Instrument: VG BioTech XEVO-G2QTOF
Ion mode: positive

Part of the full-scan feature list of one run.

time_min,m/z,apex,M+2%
10.88,503.335,4.3e2,-
10.88,547.359,3.3e2,-
10.88,465.385,4.2e2,-
10.88,163.040,3.3e2,-
10.88,570.467,3.2e2,-
10.88,422.394,3.1e2,-
10.88,153.129,6.6e2,-
10.89,503.328,5.7e2,-
10.89,547.367,4.6e2,-
10.89,284.266,8.0e2,-
10.89,459.317,4.6e2,-
10.89,421.343,4.0e2,-
10.89,466.412,3.8e2,-
10.89,268.084,3.6e2,-
10.89,352.324,3.4e2,-
10.90,282.247,3.7e2,-
10.90,570.457,3.3e2,-
10.90,255.233,7.6e2,-
10.90,459.304,4.8e2,-
10.90,438.383,4.3e2,-
10.90,503.336,5.4e2,-
10.90,297.244,7.8e2,-
10.90,352.318,6.4e2,-
10.91,459.314,6.3e2,-
10.93,269.247,3.1e2,-
10.93,570.457,4.2e2,-
10.93,373.256,4.1e2,-
10.93,153.128,4.6e2,-
10.93,225.170,4.4e2,-
10.93,249.258,7.3e2,-
10.93,411.216,4.5e2,-
10.93,614.482,3.3e2,-
10.94,297.239,7.0e2,-
10.94,333.300,5.3e2,-
10.94,591.386,3.4e2,-
10.94,421.347,5.5e2,-
10.94,422.383,4.1e2,-
10.94,110.019,3.6e2,-
10.94,109.101,3.3e2,-
10.94,635.412,3.3e2,-
10.94,526.436,5.2e2,-
10.94,225.164,6.0e2,-
10.94,130.159,4.2e2,-
10.95,249.257,5.6e2,-
10.95,128.104,3.4e2,-
10.95,378.336,3.7e2,-
10.95,255.232,6.1e2,-
10.95,482.406,5.1e2,-
10.95,295.229,4.0e2,-
10.95,110.020,3.6e2,-
10.95,187.124,3.4e2,-
10.95,235.136,4.0e2,-
10.95,547.369,3.7e2,-
10.95,223.991,3.6e2,-
10.96,123.116,3.4e2,-
10.96,421.354,5.4e2,-
10.96,415.282,5.1e2,-
10.96,465.383,3.4e2,-
10.96,377.342,3.7e2,-
10.97,240.161,6.3e2,-
10.97,333.300,4.4e2,-
10.97,438.382,4.1e2,-
10.97,136.022,3.2e2,-
10.97,112.018,3.1e2,-
10.97,284.273,6.7e2,-
10.97,124.087,4.0e2,-
10.97,282.258,3.3e2,-
10.97,482.387,3.2e2,-
10.97,240.157,5.7e2,-
10.97,153.135,4.6e2,-
10.97,279.228,5.3e2,-
10.97,295.224,4.5e2,-
10.98,279.234,6.6e2,-
10.98,338.343,5.7e2,-
10.98,128.108,4.9e2,-
10.98,202.181,3.3e2,-
10.98,482.396,3.9e2,-
10.98,371.256,4.3e2,-
10.98,503.331,3.5e2,-
10.98,549.175,3.1e2,-
10.98,297.242,5.5e2,-
10.98,391.284,3.2e2,-
10.99,637.299,4.0e2,-
10.99,202.177,3.4e2,-
10.99,254.153,3.5e2,-
10.99,223.987,3.1e2,-
10.99,449.107,3.4e2,-
10.99,268.084,3.8e2,-
10.99,249.257,4.3e2,-
10.99,268.080,3.4e2,-
11.00,637.311,5.3e2,-
11.00,297.250,3.3e2,-
11.00,295.228,3.6e2,-
11.00,526.430,3.4e2,-
11.00,371.258,3.2e2,-
11.01,482.414,3.7e2,-
11.01,249.256,3.3e2,-
11.01,153.139,3.5e2,-
11.01,170.092,3.5e2,-
11.01,377.330,6.2e2,-
11.01,111.022,4.4e2,-
11.01,482.402,3.8e2,-
11.01,503.332,3.2e2,-
11.01,255.235,5.4e2,-
11.02,282.251,3.8e2,-
11.02,547.363,3.6e2,-
11.02,255.232,5.3e2,-
11.02,124.090,3.9e2,-
11.02,310.313,3.1e2,-
11.02,207.158,3.7e2,-
11.02,591.393,3.6e2,-
11.03,284.272,6.2e2,-
11.03,356.354,6.1e2,-
11.03,377.320,4.6e2,-
11.03,268.267,4.2e2,-
11.03,235.135,3.1e2,-
11.03,225.165,4.8e2,-
11.03,226.179,3.4e2,-
11.03,356.349,5.8e2,-
11.03,112.018,3.8e2,-
11.04,377.328,5.0e2,-
11.04,421.355,3.2e2,-
11.04,282.246,3.9e2,-
11.04,170.096,3.6e2,-
11.04,187.125,3.6e2,-
11.05,459.310,4.9e2,-
11.05,235.181,3.6e2,-
11.05,293.207,4.1e2,-
11.06,295.227,3.8e2,-
11.06,282.253,3.8e2,-
11.06,100.076,3.5e2,-
11.06,279.232,5.9e2,-
11.06,153.126,4.1e2,-
11.06,315.253,3.8e2,-
11.07,459.317,4.2e2,-
11.07,236.145,3.4e2,-
11.07,268.273,4.2e2,-
11.07,377.322,3.3e2,-
11.08,202.180,6.2e2,-
11.08,158.115,3.7e2,-
11.08,284.274,3.2e2,-
11.08,225.169,7.8e2,-
11.08,136.022,3.4e2,-
11.08,153.137,4.7e2,-
11.08,207.158,4.2e2,-
11.08,225.162,3.2e2,-
11.09,235.135,3.3e2,-
11.09,226.181,3.3e2,-
11.09,187.127,3.5e2,-
11.09,225.172,6.2e2,-
11.09,153.140,3.4e2,-
11.09,622.276,5.1e2,-
11.09,611.320,4.7e2,-
11.09,271.286,4.3e2,-
11.09,293.212,3.6e2,-
11.10,620.268,6.5e2,-
11.10,158.118,4.4e2,-
11.10,255.231,4.5e2,-
11.10,202.176,4.3e2,-
11.10,391.280,3.3e2,-
11.10,622.265,4.0e2,-
11.10,146.980,7.1e2,-
11.10,377.231,3.9e2,-
11.11,622.286,4.0e2,-
11.11,620.278,3.5e2,-
11.11,142.098,3.2e2,-
11.11,620.259,7.8e2,-
11.11,265.251,3.9e2,-
11.11,254.154,3.7e2,-
11.11,245.120,3.4e2,-
11.11,226.176,4.2e2,-
11.11,438.383,3.2e2,-
11.12,371.103,3.8e2,-
11.12,170.098,3.5e2,-
11.12,235.183,3.4e2,-
11.12,265.255,4.6e2,-
11.12,338.341,7.6e2,-
11.12,236.145,3.3e2,-
11.12,270.282,6.6e2,-
11.13,226.182,3.5e2,-
11.13,871.578,4.6e2,-
11.13,100.075,3.8e2,-
11.13,281.255,3.6e2,-
11.13,349.180,3.2e2,-
11.13,284.288,4.8e2,-
11.13,153.139,5.1e2,-
11.13,295.228,3.9e2,-
11.14,128.107,7.5e2,-
11.14,256.262,3.7e2,-
11.14,267.273,4.7e2,-
11.14,245.116,4.5e2,-
11.14,254.152,4.3e2,-
11.15,142.098,4.4e2,-
11.15,207.159,3.8e2,-
11.15,251.182,3.2e2,-
11.15,235.182,3.8e2,-
11.15,100.076,3.7e2,-
11.16,202.180,7.2e2,-
11.16,226.177,4.7e2,-
11.16,391.285,3.2e2,-
11.16,283.266,5.9e2,-
11.16,871.568,5.3e2,-
11.16,236.144,3.7e2,-
11.16,170.095,3.1e2,-
11.17,226.179,4.7e2,-
11.17,235.179,4.2e2,-
11.17,354.413,3.2e2,-
11.17,297.243,3.6e2,-
11.17,871.579,5.8e2,-
11.18,593.283,6.9e2,-
11.18,593.273,8.3e2,-
11.18,871.567,6.1e2,-
11.18,283.262,4.6e2,-
11.19,267.271,3.9e2,-
11.19,281.248,4.2e2,-
11.19,170.099,3.4e2,-
11.19,871.576,6.7e2,-
11.19,240.268,3.3e2,-
11.20,256.263,3.5e2,-
11.20,367.188,3.1e2,-
11.20,153.138,6.7e2,-
11.21,272.279,6.2e2,-
11.21,593.279,3.9e2,-
11.21,226.181,4.2e2,-
11.21,872.561,3.5e2,-
11.21,283.264,3.4e2,-
11.21,142.098,3.7e2,-
11.22,187.127,4.6e2,-
11.22,207.160,4.3e2,-
11.22,501.096,3.3e2,-
11.22,270.280,3.8e2,-
11.22,501.106,3.4e2,-
11.22,245.117,3.3e2,-
11.23,281.250,4.4e2,-
11.23,143.126,4.1e2,-
11.23,871.546,3.4e2,-
11.23,200.165,3.2e2,-
11.24,226.183,3.2e2,-
11.24,202.180,6.1e2,-
11.24,281.247,3.8e2,-
11.24,245.113,3.2e2,-
11.24,236.143,3.8e2,-
11.25,254.154,4.8e2,-
11.25,153.136,4.3e2,-
11.25,225.169,8.6e2,-
11.26,170.098,3.6e2,-
11.26,872.584,4.7e2,-
11.26,279.230,3.6e2,-
11.26,245.119,3.2e2,-
11.27,870.571,3.2e2,-
11.28,235.183,3.1e2,-
11.28,271.276,5.8e2,-
11.28,226.177,3.9e2,-
11.28,872.561,3.5e2,-
11.29,142.099,4.4e2,-
11.30,871.591,6.1e2,-
11.30,385.356,3.7e2,-
11.30,871.577,7.1e2,-
11.30,112.087,3.4e2,-
11.30,339.352,5.4e2,-
11.30,339.340,6.6e2,-
11.31,225.167,8.4e2,-
11.31,245.116,4.4e2,-
11.33,104.107,6.7e2,-
11.33,254.151,5.4e2,-
11.33,149.023,4.1e2,-
11.33,112.087,3.5e2,-
11.33,143.125,3.6e2,-
11.33,872.595,4.6e2,-
11.33,289.143,4.1e2,-
11.33,254.155,3.6e2,-
11.33,283.267,3.2e2,-
11.34,391.283,3.7e2,-
11.34,158.117,6.0e2,-
11.34,339.340,3.8e2,-
11.34,207.159,3.5e2,-
11.34,226.180,4.7e2,-
11.35,245.115,3.9e2,-
11.35,124.087,6.6e2,-
11.35,111.020,4.4e2,-
11.35,245.119,3.9e2,-
11.35,353.209,3.4e2,-
11.36,198.148,3.3e2,-
11.36,384.342,3.1e2,-
11.36,202.181,7.0e2,-
11.36,349.178,3.3e2,-
11.37,279.098,3.2e2,-
11.37,254.153,3.8e2,-
11.37,367.188,3.1e2,-
11.38,254.157,4.2e2,-
11.38,170.096,3.5e2,-
11.38,871.563,5.6e2,-
11.38,236.144,4.1e2,-
11.38,198.153,3.2e2,-
11.38,351.192,3.1e2,-
11.39,631.122,3.6e2,-
11.39,234.962,3.4e2,-
11.39,245.114,4.9e2,-
11.39,339.346,4.4e2,-
11.39,610.187,5.4e2,-
11.39,872.571,3.6e2,-
11.39,609.298,3.1e2,-
11.40,354.410,4.6e2,-
11.40,871.597,3.2e2,-
11.40,254.151,4.3e2,-
11.40,225.169,8.1e2,-
11.41,606.289,8.1e2,-
11.41,872.575,3.9e2,-
11.41,112.087,3.6e2,-
11.41,611.188,3.5e2,-
11.41,645.252,3.5e2,-
11.41,158.121,3.2e2,-
11.41,235.136,3.1e2,-
11.41,349.176,3.3e2,-
11.42,367.191,4.2e2,-
11.42,354.411,3.2e2,-
11.42,289.143,4.2e2,-
11.45,338.340,7.4e2,-
11.45,236.145,4.0e2,-
11.46,338.344,6.3e2,-
11.47,104.107,5.6e2,-
11.47,941.605,4.5e2,-
11.47,367.184,3.4e2,-
11.47,284.294,7.8e2,-
11.48,310.310,5.9e2,-
11.48,986.645,3.1e2,-
11.48,941.639,5.1e2,-
11.48,279.157,6.2e2,-
11.48,111.019,3.3e2,-
11.49,167.034,6.7e2,-
11.49,436.349,3.6e2,-
11.49,431.236,3.5e2,-
11.49,942.642,4.0e2,-
11.49,512.810,3.8e2,-
11.49,282.301,6.5e2,-
11.49,501.838,3.6e2,-
11.50,371.316,3.2e2,-
11.50,479.825,3.1e2,-
11.50,225.170,4.5e2,-
11.51,490.292,5.2e2,-
11.51,534.317,3.6e2,-
11.51,170.094,3.1e2,-
11.51,512.301,6.1e2,-
11.51,279.161,5.7e2,-
11.51,225.166,5.2e2,-
11.51,371.312,3.3e2,-
11.51,942.621,6.0e2,-
11.51,240.162,5.8e2,-
11.51,898.584,8.1e2,-
11.51,279.157,7.1e2,-
11.51,985.642,5.7e2,-
11.51,854.565,6.6e2,-
11.51,502.339,3.3e2,-
11.52,245.115,7.5e2,-
11.52,436.341,4.9e2,-
11.52,171.150,4.9e2,-
11.52,335.197,3.6e2,-
11.52,523.853,3.3e2,-
11.52,985.621,3.1e2,-
11.52,788.608,3.4e2,-
11.53,810.533,5.7e2,-
11.53,490.289,4.5e2,-
11.53,810.553,5.9e2,-
11.53,349.177,3.5e2,-
11.53,534.316,3.3e2,-
11.53,677.450,8.5e2,-
11.53,832.638,3.7e2,-
11.53,631.114,5.2e2,-
11.53,700.551,5.0e2,-
11.53,335.200,3.8e2,-
11.53,102.124,3.2e2,-
11.53,766.518,6.6e2,-
11.53,876.663,3.7e2,-
11.54,898.572,3.9e2,-
11.54,501.836,4.0e2,-
11.54,679.457,3.6e2,-
11.54,279.155,3.1e2,-
11.54,236.962,3.3e2,-
11.54,678.461,4.9e2,-
11.54,351.192,3.4e2,-
11.54,289.142,5.3e2,-
11.54,254.153,4.6e2,-
11.54,855.580,3.5e2,-
11.55,700.561,5.1e2,-
11.55,634.431,4.1e2,-
11.55,678.476,5.6e2,-
11.55,767.510,3.2e2,-
11.55,512.807,3.2e2,-
11.55,985.636,3.2e2,-
11.56,392.287,3.2e2,-
11.56,225.168,5.2e2,-
11.56,744.576,3.8e2,-
11.56,545.376,4.8e2,-
11.56,501.349,3.4e2,-
11.56,941.608,6.6e2,-
11.56,634.452,3.8e2,-
11.56,112.085,3.7e2,-
11.56,723.483,3.2e2,-
11.57,634.440,6.1e2,-
11.57,612.507,5.6e2,-
